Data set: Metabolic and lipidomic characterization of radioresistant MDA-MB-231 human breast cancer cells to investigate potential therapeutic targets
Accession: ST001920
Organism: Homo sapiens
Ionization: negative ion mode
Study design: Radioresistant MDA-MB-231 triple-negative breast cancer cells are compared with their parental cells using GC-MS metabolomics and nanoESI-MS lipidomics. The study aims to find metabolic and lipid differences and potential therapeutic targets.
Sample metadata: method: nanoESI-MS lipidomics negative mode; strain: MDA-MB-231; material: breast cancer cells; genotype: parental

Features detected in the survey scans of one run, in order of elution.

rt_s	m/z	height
73	559.3	5.4e3
73	834.5	4.1e3
73	567.4	4.0e3
73	625.9	2.9e3
73	890.7	2.7e3
73	643.5	2.6e3
73	732.4	2.3e3
73	911.7	2.2e3
73	732.1	2.1e3
73	634.6	2.1e3
73	593.4	4.4e3
73	580.3	4.1e3
73	809.6	3.8e3
73	836.7	3.4e3
73	591.7	3.1e3
73	722.5	2.7e3
73	1087.9	2.2e3
73	859.7	2.2e3
73	807.0	4.4e3
73	612.9	3.4e3
73	588.7	3.1e3
73	864.1	2.9e3
73	776.5	2.9e3
73	818.1	2.8e3
73	721.6	2.8e3
73	623.9	2.3e3
73	871.6	2.1e3
73	858.6	2.0e3
73	511.1	4.8e3
73	612.5	4.7e3
73	508.5	3.4e3
73	539.6	3.1e3
73	862.6	2.9e3
73	639.6	2.3e3
73	913.6	2.1e3
74	718.5	4.6e3
74	805.3	2.8e3
74	751.6	2.6e3
74	600.0	3.3e3
74	775.6	3.3e3
74	1065.8	3.0e3
74	633.9	3.0e3
74	792.5	2.9e3
74	792.5	2.8e3
74	764.4	2.5e3
74	842.3	2.3e3
74	1088.6	2.3e3
74	1062.3	2.3e3
74	638.4	2.0e3
74	560.4	4.1e3
74	889.5	3.2e3
74	757.6	3.1e3
74	791.5	2.7e3
74	1064.7	2.5e3
74	1043.6	2.2e3
74	1058.2	2.2e3
74	627.3	2.1e3
74	524.1	2.0e3
74	560.2	4.0e3
74	617.1	3.8e3
74	774.5	3.4e3
74	567.5	2.9e3
74	746.6	2.8e3
74	554.2	2.3e3
74	619.0	2.3e3
74	593.2	4.1e3
74	776.5	3.4e3
74	803.5	2.4e3
74	576.9	2.4e3
74	1063.6	2.3e3
74	1089.3	2.0e3
74	558.4	4.7e3
74	557.1	4.2e3
74	552.1	3.5e3
74	606.6	3.4e3
74	630.9	2.7e3
74	404.2	2.3e3
74	507.3	2.3e3
74	644.0	2.2e3
74	745.6	2.1e3
74	861.7	4.0e3
74	642.1	3.7e3
74	632.2	3.2e3
74	549.2	2.8e3
74	750.5	2.7e3
74	812.4	2.5e3
74	635.1	2.3e3
74	834.9	2.3e3
74	766.6	2.3e3
74	838.4	2.2e3
74	722.5	2.2e3
74	1013.8	2.0e3
75	538.9	5.5e3
75	758.1	4.4e3
75	509.6	3.7e3
75	640.2	3.7e3
75	883.6	3.4e3
75	629.9	3.0e3
75	592.9	2.8e3
75	821.5	2.6e3
75	1060.2	2.6e3
75	621.1	2.3e3
75	553.2	2.1e3
75	549.5	2.1e3
75	886.6	5.1e3
75	888.8	4.0e3
75	863.3	3.9e3
75	834.5	3.7e3
75	832.4	3.3e3
75	836.8	3.2e3
75	804.6	3.2e3
75	831.6	3.2e3
75	616.7	3.1e3
75	1039.5	2.9e3
75	1062.7	2.7e3
75	1096.6	2.5e3
75	864.9	2.4e3
75	844.5	3.6e3
75	1040.7	3.4e3
75	749.6	3.0e3
75	569.1	2.8e3
75	1070.3	2.4e3
75	845.6	2.3e3
75	838.6	2.2e3
75	830.5	2.1e3
75	785.0	4.3e3
75	576.1	4.1e3
75	834.1	2.9e3
75	648.3	2.7e3
75	732.6	2.5e3
75	816.7	2.3e3
75	507.0	2.1e3
75	871.3	2.0e3
75	590.2	4.1e3
75	577.5	3.8e3
75	626.2	3.3e3
75	722.6	3.1e3
75	589.5	3.0e3
75	1067.5	2.8e3
75	575.6	2.5e3
75	1092.6	2.3e3
75	841.6	2.1e3
75	483.1	2.0e3
75	818.7	5.1e3
75	590.2	4.6e3
75	601.4	2.5e3
75	776.8	2.4e3
75	628.1	2.2e3
75	1054.0	2.0e3
75	1029.7	2.0e3
75	566.7	3.9e3
75	861.5	3.8e3
75	1013.4	3.3e3
75	792.6	3.3e3
75	719.5	3.2e3
75	1038.6	2.8e3
75	775.6	2.7e3
75	742.6	2.6e3
75	637.0	2.4e3
75	1042.9	2.0e3
75	581.2	3.4e3
75	810.0	3.2e3
75	1012.5	2.5e3
75	1060.0	2.1e3
76	810.5	3.6e3
76	834.0	3.3e3
76	810.8	3.1e3
76	617.6	2.3e3
76	634.7	2.3e3
76	1012.5	2.1e3
76	509.0	5.4e3
76	1060.6	2.6e3
76	1097.7	2.4e3
76	1062.5	2.4e3
76	762.6	2.4e3
76	506.9	2.2e3
76	598.5	3.3e3
76	552.1	3.2e3
76	804.5	3.0e3
76	622.2	2.7e3
76	812.2	2.4e3
76	791.4	2.3e3
76	1087.5	2.3e3
76	766.7	2.0e3
76	722.3	2.0e3
76	588.0	4.2e3
76	589.1	4.2e3
76	816.4	2.4e3
76	484.1	2.2e3
76	1041.0	2.1e3
76	888.6	4.7e3
76	538.5	4.3e3
76	790.7	4.1e3
76	591.9	3.9e3
76	508.7	3.7e3
76	618.1	3.4e3
76	615.3	2.5e3
76	911.6	2.3e3
76	641.3	2.1e3
76	1065.1	2.1e3
76	511.1	5.2e3
76	558.0	3.3e3
76	757.7	3.2e3
76	857.6	2.4e3
76	666.6	2.3e3
76	1037.4	2.2e3
76	599.3	2.2e3
76	643.0	2.1e3
76	553.1	2.1e3
76	808.1	5.4e3
76	886.6	5.0e3
76	777.6	2.1e3
76	876.4	2.0e3
76	599.5	3.1e3
76	512.2	3.0e3
76	510.0	2.7e3
76	836.3	2.7e3
76	1064.4	2.4e3
76	844.7	2.3e3
76	1063.9	2.2e3
77	560.6	4.9e3
77	831.7	3.0e3
77	1013.4	2.2e3
77	1053.5	2.2e3
77	718.6	5.2e3
77	807.2	4.9e3
77	861.7	3.4e3
77	581.4	3.2e3
77	579.9	3.1e3
77	1040.5	3.1e3
77	733.4	2.5e3
77	1069.9	2.1e3
77	1012.5	2.1e3
77	806.1	2.8e3
77	778.7	2.1e3
77	625.8	2.0e3
77	748.6	4.8e3
77	611.8	4.5e3
77	595.6	4.4e3
77	560.0	3.7e3
77	615.2	3.1e3
77	1067.3	2.9e3
77	607.5	2.9e3
77	630.5	2.9e3
77	1042.5	2.5e3
77	1089.7	2.2e3
77	484.2	2.1e3
77	568.8	2.1e3
77	809.9	4.0e3
77	719.6	3.8e3
77	556.7	3.7e3
77	577.4	3.1e3
77	747.1	3.0e3
77	533.1	2.9e3
77	790.1	2.9e3
77	640.9	2.6e3
77	1042.9	2.2e3
77	636.2	2.1e3
77	636.1	2.0e3
77	582.9	5.0e3
77	599.7	3.4e3
77	597.5	3.3e3
77	722.6	3.1e3
77	623.3	2.6e3
77	777.5	2.5e3
77	784.1	5.0e3
77	509.0	5.0e3
77	790.3	4.3e3
77	598.2	3.7e3
77	632.8	3.3e3
77	833.4	2.9e3
77	1039.4	2.7e3
77	620.1	2.6e3
77	766.5	2.6e3
77	744.6	2.1e3
77	870.4	2.0e3
77	607.0	4.2e3
77	600.1	3.7e3
77	577.5	3.6e3
77	750.6	3.2e3
77	632.9	3.0e3
77	1015.8	2.3e3
77	625.2	2.1e3
78	888.6	4.1e3
78	593.1	3.5e3
78	1014.4	2.8e3
78	783.5	2.7e3
78	575.3	2.6e3
78	838.4	2.3e3
78	1012.8	2.3e3
78	639.1	2.1e3
78	872.6	2.1e3
78	631.3	2.0e3
78	842.2	2.0e3
78	1088.8	2.0e3
78	612.1	4.8e3
78	624.2	2.7e3
78	834.9	2.7e3
78	1088.3	2.4e3
78	830.4	2.4e3
78	792.5	2.3e3
78	871.6	2.2e3
78	767.6	2.0e3
78	583.9	4.7e3
78	590.0	4.1e3
78	567.3	3.2e3
78	1064.4	2.9e3
78	634.2	2.8e3
78	791.4	2.7e3
78	590.8	2.6e3
78	608.0	5.2e3
78	747.7	4.8e3
78	534.5	4.8e3
78	864.7	4.1e3
78	591.1	3.5e3
78	833.5	3.2e3
78	1068.0	2.8e3
78	874.6	2.7e3
78	758.9	2.5e3
78	836.8	3.6e3
78	749.7	2.9e3
78	863.1	2.6e3
78	1068.4	2.5e3
78	619.1	2.4e3
78	656.1	2.3e3
78	1062.1	2.1e3
78	565.7	4.7e3
78	808.1	4.6e3
78	759.3	4.0e3
78	552.5	2.7e3
78	631.7	2.4e3
78	865.1	2.4e3
78	1097.0	2.0e3
78	732.2	2.0e3
79	615.6	3.6e3
79	862.6	2.8e3
79	641.5	2.2e3
79	1031.2	2.0e3
79	578.4	5.3e3
79	577.2	3.2e3
79	911.6	2.8e3
79	623.0	2.4e3
79	585.7	5.1e3
79	592.1	5.1e3
79	580.2	4.3e3
79	576.1	3.8e3
79	551.2	3.5e3
79	581.9	3.4e3
79	576.9	2.9e3
79	557.5	2.5e3
79	744.6	2.4e3
79	639.2	2.1e3
79	790.4	4.6e3
79	550.2	3.7e3
79	775.5	3.1e3
79	820.4	2.3e3
79	620.1	2.1e3
79	484.5	2.1e3
79	570.2	2.0e3
79	718.6	5.2e3
79	560.7	5.0e3
79	550.9	3.7e3
79	596.8	3.4e3
79	640.2	3.2e3
79	862.6	2.9e3
79	623.8	2.7e3
79	804.2	2.6e3
79	837.6	2.5e3
79	817.6	2.4e3
79	1069.4	2.4e3
79	750.8	2.1e3
79	1098.5	2.1e3
79	765.4	2.0e3
79	507.4	2.0e3
79	612.4	4.9e3
79	617.0	3.8e3
79	614.1	3.2e3
79	614.8	3.0e3
79	638.1	2.6e3
79	722.5	2.6e3
79	1059.2	2.6e3
79	889.8	2.8e3
79	857.6	2.5e3
79	1041.4	2.4e3
79	817.3	2.1e3
79	606.1	2.9e3
79	644.1	2.4e3
79	1036.4	2.4e3
79	1028.5	2.2e3
79	1013.6	2.1e3
80	836.3	3.9e3
80	811.4	2.2e3
80	840.5	2.1e3
80	636.0	2.1e3
80	556.9	4.0e3
80	595.7	3.6e3
80	844.6	3.4e3
80	649.2	2.9e3
80	510.0	2.9e3
80	816.4	2.8e3
